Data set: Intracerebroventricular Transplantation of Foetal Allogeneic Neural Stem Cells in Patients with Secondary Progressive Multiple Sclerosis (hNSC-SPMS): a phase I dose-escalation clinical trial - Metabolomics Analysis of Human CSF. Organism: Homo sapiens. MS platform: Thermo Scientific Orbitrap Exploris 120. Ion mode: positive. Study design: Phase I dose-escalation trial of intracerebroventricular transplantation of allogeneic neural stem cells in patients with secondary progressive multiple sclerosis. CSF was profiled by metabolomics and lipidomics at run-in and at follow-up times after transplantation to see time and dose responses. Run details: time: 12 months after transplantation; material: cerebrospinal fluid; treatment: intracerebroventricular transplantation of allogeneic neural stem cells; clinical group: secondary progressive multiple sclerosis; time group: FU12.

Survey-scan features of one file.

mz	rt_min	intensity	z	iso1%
784.0778	2.70	2.6e5	1	48
807.0690	2.70	2.4e5	-	-
770.5683	2.70	2.1e5	1	72
818.1928	2.70	2.0e5	-	-
821.0844	2.70	1.6e5	-	-
769.5604	2.70	1.4e5	2	91
820.0769	2.70	1.3e5	-	-
772.0761	2.70	9.7e4	-	-
813.6848	2.70	9.0e4	-	-
810.0920	2.70	7.8e4	-	-
282.0507	2.70	6.1e4	-	-
732.6106	2.70	5.4e4	-	-
407.3458	2.70	5.0e4	-	-
570.1712	2.71	5.7e5	1	41
505.0871	2.71	2.4e5	1	42
468.3896	2.71	2.2e5	-	-
817.1932	2.71	2.2e5	-	-
521.1182	2.71	1.8e5	-	-
637.1270	2.71	1.1e5	-	-
523.0975	2.71	8.0e4	-	-
566.8890	2.71	6.4e4	-	-
124.0870	2.71	6.9e5	-	-
113.0711	2.71	6.1e5	-	-
102.1279	2.71	2.6e5	-	-
87.0918	2.71	1.9e5	-	-
82.0526	2.71	5.1e4	-	-
425.1096	2.72	8.0e5	1	22
403.1276	2.72	2.3e5	-	-
420.1543	2.72	1.0e5	-	-
763.0841	2.72	1.8e5	-	-
655.1041	2.72	1.6e5	1	53
819.1915	2.72	1.4e5	-	-
765.0819	2.72	7.2e4	-	-
691.1415	2.72	5.6e4	-	-
385.2925	2.73	6.9e5	1	25
380.3371	2.73	1.8e5	-	-
862.1813	2.73	6.4e4	-	-
845.1135	2.73	3.1e5	1	78
840.1579	2.73	2.2e5	1	84
336.3110	2.74	1.0e5	-	-
319.2844	2.74	9.5e4	-	-
621.0778	2.74	9.2e4	-	-
820.1909	2.74	8.0e4	-	-
341.2663	2.74	7.9e5	1	19
105.9536	2.74	7.3e5	-	-
848.1114	2.74	9.6e4	1	52
387.3106	2.74	8.4e4	-	-
861.1809	2.75	1.8e5	-	-
153.1386	2.75	6.8e4	-	-
812.6728	2.75	5.7e4	-	-
781.1903	2.75	9.9e4	-	-
635.1485	2.75	8.6e4	1	52
357.3013	2.75	6.9e4	-	-
799.1627	2.75	6.6e4	1	57
695.0969	2.75	5.0e4	-	-
876.2675	2.76	1.9e5	1	80
595.1555	2.76	5.8e4	-	-
297.2399	2.76	2.8e5	-	-
785.1466	2.76	1.7e5	1	73
663.4658	2.76	1.2e5	1	38
780.1908	2.76	1.2e5	-	-
658.5105	2.76	1.1e5	1	46
878.2854	2.77	2.8e5	1	73
871.1812	2.77	1.9e5	1	73
339.1577	2.77	1.5e5	-	-
158.0964	2.77	1.1e5	-	-
782.1896	2.77	8.9e4	-	-
594.1584	2.77	7.5e4	-	-
616.1224	2.77	7.0e4	-	-
874.1799	2.77	6.9e4	1	52
407.1451	2.77	6.4e4	-	-
710.1665	2.77	1.5e5	-	-
105.0425	2.77	8.4e4	-	-
247.1666	2.78	3.0e5	-	-
614.4842	2.78	2.1e5	1	33
174.1277	2.78	1.6e5	-	-
705.2119	2.78	1.3e5	-	-
170.0964	2.78	1.1e5	-	-
308.0258	2.78	1.0e5	-	-
427.2455	2.78	1.0e5	-	-
269.2112	2.78	5.1e4	-	-
735.5728	2.78	4.7e4	-	-
721.1852	2.78	4.6e5	1	44
716.2298	2.78	4.3e5	1	64
312.3262	2.78	1.1e5	-	-
667.1772	2.78	9.3e4	1	67
923.1946	2.78	6.7e4	-	-
777.2328	2.78	5.0e4	-	-
877.1889	2.79	3.6e5	1	71
570.4580	2.79	3.2e5	1	40
469.3138	2.79	2.0e5	-	-
593.1581	2.79	1.8e5	-	-
565.0823	2.79	1.2e5	-	-
629.0984	2.79	1.0e5	-	-
383.2043	2.79	7.8e4	-	-
112.0181	2.79	6.8e4	-	-
924.1964	2.79	6.7e4	-	-
361.2221	2.79	6.5e4	-	-
75.0998	2.79	5.5e4	-	-
83.0605	2.79	5.2e4	-	-
540.1242	2.79	4.8e5	1	43
523.0976	2.79	3.1e5	1	36
341.3517	2.79	8.8e4	-	-
840.1811	2.79	7.6e4	-	-
619.4396	2.79	2.5e5	1	43
294.9389	2.80	4.5e5	-	-
171.9430	2.80	3.0e5	-	-
900.5710	2.80	1.8e5	1	47
359.0284	2.80	1.2e5	-	-
814.5727	2.80	1.1e5	1	45
675.6766	2.80	1.1e5	1	50
833.6514	2.80	7.5e4	1	83
80.9479	2.80	5.8e4	-	-
132.9873	2.80	4.9e4	-	-
147.0643	2.80	4.9e4	-	-
218.9197	2.80	4.7e4	-	-
486.1467	2.80	7.8e5	1	37
834.6003	2.80	6.2e5	1	41
114.0735	2.80	6.0e5	-	-
850.5549	2.80	5.6e5	1	51
575.4133	2.80	5.5e5	1	31
401.0754	2.80	5.3e5	1	23
135.0029	2.80	5.3e5	-	-
429.0888	2.80	5.3e5	1	33
362.9264	2.80	5.0e5	-	-
415.0368	2.80	4.7e5	1	32
874.5551	2.80	4.7e5	1	44
391.0912	2.80	4.7e5	1	19
876.5706	2.80	4.7e5	1	53
816.5884	2.80	4.0e5	1	48
804.5520	2.80	3.9e5	-	-
473.1151	2.80	3.6e5	1	36
856.5831	2.80	3.4e5	1	57
430.9139	2.80	3.3e5	-	-
467.1243	2.80	2.7e5	1	27
790.5730	2.80	2.7e5	1	57
447.0999	2.80	2.3e5	1	28
768.5905	2.80	2.2e5	-	-
321.3151	2.80	2.0e5	1	23
764.5570	2.80	1.9e5	1	50
73.0465	2.80	1.8e5	-	-
270.9778	2.80	1.8e5	-	-
766.5741	2.80	1.8e5	1	54
754.5358	2.80	1.8e5	1	38
830.5683	2.80	1.7e5	-	-
756.5524	2.80	1.6e5	1	42
788.5571	2.80	1.6e5	1	46
792.5893	2.80	1.4e5	1	54
173.9412	2.80	1.4e5	-	-
768.5527	2.80	1.3e5	-	-
725.5573	2.80	1.3e5	1	34
553.1005	2.80	1.3e5	-	-
216.9227	2.80	1.2e5	-	-
431.0680	2.80	1.2e5	-	-
382.0447	2.80	1.1e5	-	-
753.5886	2.80	1.1e5	1	24
535.1704	2.80	1.1e5	-	-
818.5680	2.80	1.1e5	-	-
918.5422	2.80	9.5e4	-	-
807.6352	2.80	7.7e4	-	-
503.1620	2.80	7.0e4	-	-
819.6073	2.80	6.9e4	-	-
732.6103	2.80	6.0e4	-	-
842.6034	2.80	5.2e4	-	-
326.9670	2.80	5.2e4	-	-
141.9586	2.80	4.7e4	-	-
414.1072	2.81	5.2e4	-	-
711.1280	2.81	7.7e4	-	-
712.1287	2.81	6.1e4	-	-
293.2089	2.81	4.9e4	-	-
103.9556	2.82	5.9e5	-	-
482.4054	2.82	4.7e5	-	-
526.4316	2.82	3.0e5	1	38
505.0870	2.82	1.9e5	1	45
87.0918	2.82	1.1e5	-	-
525.0951	2.82	5.8e4	-	-
716.2298	2.82	2.7e5	-	-
807.0693	2.82	1.9e5	-	-
718.2280	2.82	1.3e5	1	41
873.1794	2.82	1.3e5	-	-
225.0430	2.82	8.3e4	-	-
879.2846	2.82	6.2e4	-	-
878.2835	2.82	5.5e4	-	-
709.1486	2.82	5.2e4	-	-
140.0683	2.83	3.3e5	-	-
808.0768	2.83	2.5e5	-	-
635.1299	2.83	1.5e5	1	60
234.1320	2.83	1.4e5	-	-
820.0766	2.83	1.1e5	-	-
821.0848	2.83	1.1e5	-	-
785.0855	2.83	7.8e4	-	-
896.5471	2.83	5.0e4	1	87
437.1938	2.83	4.7e4	-	-
863.0561	2.83	4.7e4	2	82
239.2370	2.83	1.9e5	-	-
906.0805	2.83	1.6e5	1	52
905.0798	2.83	1.4e5	-	-
828.5597	2.83	8.0e4	-	-
713.1075	2.83	7.5e4	-	-
82.0526	2.83	6.2e4	-	-
773.0739	2.84	6.6e5	1	60
425.2875	2.84	4.3e5	1	26
785.1466	2.84	2.8e5	1	80
353.2662	2.84	1.2e5	-	-
815.5530	2.84	5.1e4	2	99
575.1264	2.84	5.1e4	-	-
918.1537	2.84	5.0e4	-	-
877.2678	2.84	4.8e4	-	-
795.0691	2.84	3.9e5	-	-
702.2140	2.84	3.8e5	1	58
782.0611	2.84	2.7e5	-	-
717.2302	2.84	1.5e5	-	-
781.1894	2.84	1.3e5	1	71
483.4087	2.84	1.3e5	-	-
598.1480	2.84	1.1e5	-	-
780.1912	2.84	1.0e5	-	-
727.1232	2.84	9.8e4	1	58
770.0625	2.84	5.4e4	-	-
776.2332	2.84	5.3e4	-	-
438.3791	2.84	6.3e5	1	26
796.0763	2.84	3.4e5	1	48
793.5596	2.84	3.0e5	2	93
551.6324	2.84	2.5e5	-	-
350.3266	2.84	2.4e5	-	-
783.0691	2.84	2.3e5	-	-
768.1185	2.84	1.9e5	1	51
809.0844	2.84	1.6e5	1	49
819.5749	2.84	1.4e5	-	-
311.2557	2.84	1.2e5	-	-
731.6070	2.84	8.7e4	-	-
603.1035	2.84	5.6e4	-	-
394.3528	2.85	4.7e5	-	-
174.1277	2.85	1.6e5	-	-
248.1698	2.85	6.9e4	-	-
149.0446	2.85	6.0e5	-	-
69.0446	2.86	1.5e5	-	-
568.1916	2.86	2.8e5	-	-
301.0584	2.86	2.4e5	-	-
543.1006	2.87	4.3e5	-	-
805.5558	2.87	3.3e5	-	-
80.0369	2.87	3.0e5	-	-
241.0744	2.87	2.5e5	-	-
282.0510	2.87	2.4e5	-	-
781.0536	2.87	2.3e5	-	-
315.0929	2.88	7.0e5	-	-
73.0464	2.88	6.8e5	-	-
322.0778	2.88	6.6e5	-	-
298.0818	2.88	5.4e5	-	-
299.0793	2.88	5.0e5	-	-
308.0256	2.88	4.6e5	-	-
429.0889	2.88	4.0e5	-	-
249.0584	2.88	3.4e5	-	-
225.0429	2.88	2.7e5	-	-
147.0643	2.88	2.7e5	-	-
147.0663	2.88	2.6e5	-	-
283.0487	2.88	2.2e5	-	-
264.0901	2.88	1.8e5	-	-
207.0320	2.88	1.6e5	-	-
300.0611	2.88	1.4e5	-	-
541.1430	2.88	6.1e5	-	-
550.6289	2.88	5.7e5	-	-
168.0549	2.88	3.6e5	-	-
790.5726	2.88	2.9e5	-	-
851.5590	2.88	2.0e5	-	-
523.0967	2.88	1.8e5	-	-
540.1246	2.88	4.8e5	-	-
794.6059	2.88	3.0e5	-	-
812.6119	2.88	2.8e5	-	-
709.1487	2.89	3.1e5	-	-
808.0767	2.89	2.6e5	-	-
858.2063	2.89	3.5e5	-	-
917.1529	2.89	3.4e5	-	-
702.2144	2.89	3.0e5	-	-
710.1494	2.89	2.7e5	1	70
727.1224	2.89	2.5e5	1	57
709.1689	2.89	2.1e5	-	-
704.1931	2.89	2.0e5	-	-
818.6035	2.89	1.2e5	-	-
79.0291	2.89	1.2e5	-	-
776.2324	2.89	1.1e5	-	-
782.1884	2.89	1.1e5	-	-
635.1487	2.89	9.9e4	-	-
858.1850	2.89	8.9e4	-	-
69.0447	2.89	6.2e4	-	-
845.1133	2.90	7.8e5	1	61
140.0683	2.90	2.8e5	-	-
875.5589	2.90	1.3e5	-	-
784.0776	2.90	8.8e4	-	-
785.0855	2.90	8.5e4	-	-
858.5975	2.90	7.2e4	-	-
796.6203	2.90	6.8e4	-	-
764.5572	2.90	6.7e4	-	-
897.0497	2.90	6.6e4	-	-
769.5596	2.90	6.0e4	-	-
765.5605	2.90	5.6e4	-	-
113.0711	2.90	6.8e5	-	-
82.0527	2.90	6.4e4	-	-
171.9430	2.90	6.0e4	-	-
105.0425	2.90	5.5e4	-	-
883.5388	2.90	5.1e4	-	-
917.5315	2.90	4.9e4	-	-
593.1582	2.90	4.8e4	-	-
239.2370	2.91	2.0e5	-	-
683.5437	2.91	2.0e5	1	42
358.2439	2.91	1.7e5	2	40
421.2538	2.91	1.6e5	-	-
348.3110	2.91	4.9e4	-	-
234.1320	2.92	1.5e5	-	-
651.1249	2.93	8.4e4	-	-
858.1856	2.93	6.5e4	-	-
254.6452	2.93	4.7e4	-	-
355.0699	2.93	4.9e5	1	22
669.1563	2.93	4.0e5	1	55
105.9536	2.93	2.8e5	-	-
727.1231	2.93	2.4e5	1	55
785.1467	2.93	2.3e5	1	72
635.1299	2.93	2.1e5	1	54
447.0996	2.93	1.7e5	-	-
248.0590	2.93	1.5e5	-	-
780.1912	2.93	8.1e4	-	-
818.5684	2.93	6.7e4	-	-
707.1696	2.93	3.7e5	-	-
851.2522	2.93	2.4e5	-	-
800.1628	2.93	2.3e5	1	77
355.2819	2.93	1.8e5	-	-
299.0617	2.93	1.8e5	-	-
429.0888	2.93	1.6e5	-	-
858.2080	2.93	1.5e5	1	42
732.2247	2.93	1.3e5	1	54
575.1059	2.93	1.3e5	-	-
781.1894	2.93	1.1e5	1	79
731.1314	2.93	1.1e5	-	-
322.0778	2.93	9.9e4	-	-
817.5921	2.93	9.7e4	-	-
725.1230	2.93	8.3e4	-	-
630.1746	2.93	5.2e4	-	-
373.0807	2.93	5.0e4	-	-
357.3010	2.93	4.9e4	-	-
308.0259	2.93	4.9e4	-	-
105.9537	2.94	4.5e5	-	-
582.2077	2.94	1.8e5	1	49
488.1092	2.94	1.3e5	-	-
771.0704	2.94	1.1e5	-	-
797.2055	2.94	5.8e4	-	-
627.1195	2.94	5.6e4	-	-
798.0922	2.94	4.8e4	-	-
800.0791	2.94	4.6e4	-	-
174.1277	2.94	1.5e5	-	-
87.0918	2.95	2.5e5	-	-
147.9774	2.95	1.4e5	-	-
769.5607	2.95	8.4e4	-	-
271.2268	2.95	6.5e4	-	-
269.2112	2.95	5.3e4	-	-
486.1127	2.95	6.6e5	-	-
702.2140	2.95	3.7e5	-	-
799.1624	2.95	3.0e5	-	-
247.1666	2.95	2.6e5	-	-
708.1701	2.95	2.2e5	-	-
797.0850	2.95	1.3e5	2	105
821.5882	2.95	1.1e5	2	53
481.1571	2.95	1.1e5	-	-
171.1492	2.95	8.7e4	-	-
916.5271	2.95	8.5e4	-	-
412.0935	2.95	5.5e4	-	-
896.5470	2.95	5.4e4	1	88
229.1410	2.95	5.1e4	-	-
782.0612	2.96	2.5e5	-	-
794.2069	2.96	2.1e5	1	64
840.1579	2.96	1.4e5	-	-
135.0030	2.96	1.3e5	-	-
841.1584	2.96	1.3e5	-	-
819.5750	2.96	1.1e5	-	-
775.1565	2.96	7.4e4	1	61
293.2088	2.96	5.0e4	-	-
145.9792	2.96	2.7e5	-	-
294.9389	2.96	2.0e5	-	-
842.1567	2.96	1.2e5	1	45
845.1131	2.96	8.6e4	-	-
112.0181	2.96	7.4e4	-	-
482.1539	2.96	7.0e4	-	-
705.2129	2.96	6.0e4	-	-
833.6515	2.96	5.7e4	-	-
75.0998	2.96	5.3e4	-	-
619.0985	2.97	3.1e5	1	54
614.1429	2.97	2.7e5	1	45
111.0204	2.97	1.4e5	-	-
685.1873	2.97	1.1e5	1	58
589.4290	2.97	7.6e4	-	-
597.1166	2.97	7.1e4	-	-
796.6218	2.97	6.8e4	-	-
383.2042	2.97	5.4e4	-	-
829.5669	2.97	4.8e4	-	-
703.2145	2.97	2.1e5	-	-
687.1666	2.97	1.4e5	1	70
584.4739	2.97	9.2e4	-	-
598.1176	2.97	5.1e4	-	-
100.0759	2.97	7.8e4	-	-
158.0964	2.98	1.0e5	-	-
834.6543	2.98	5.2e4	-	-
429.0888	2.98	3.7e5	1	29
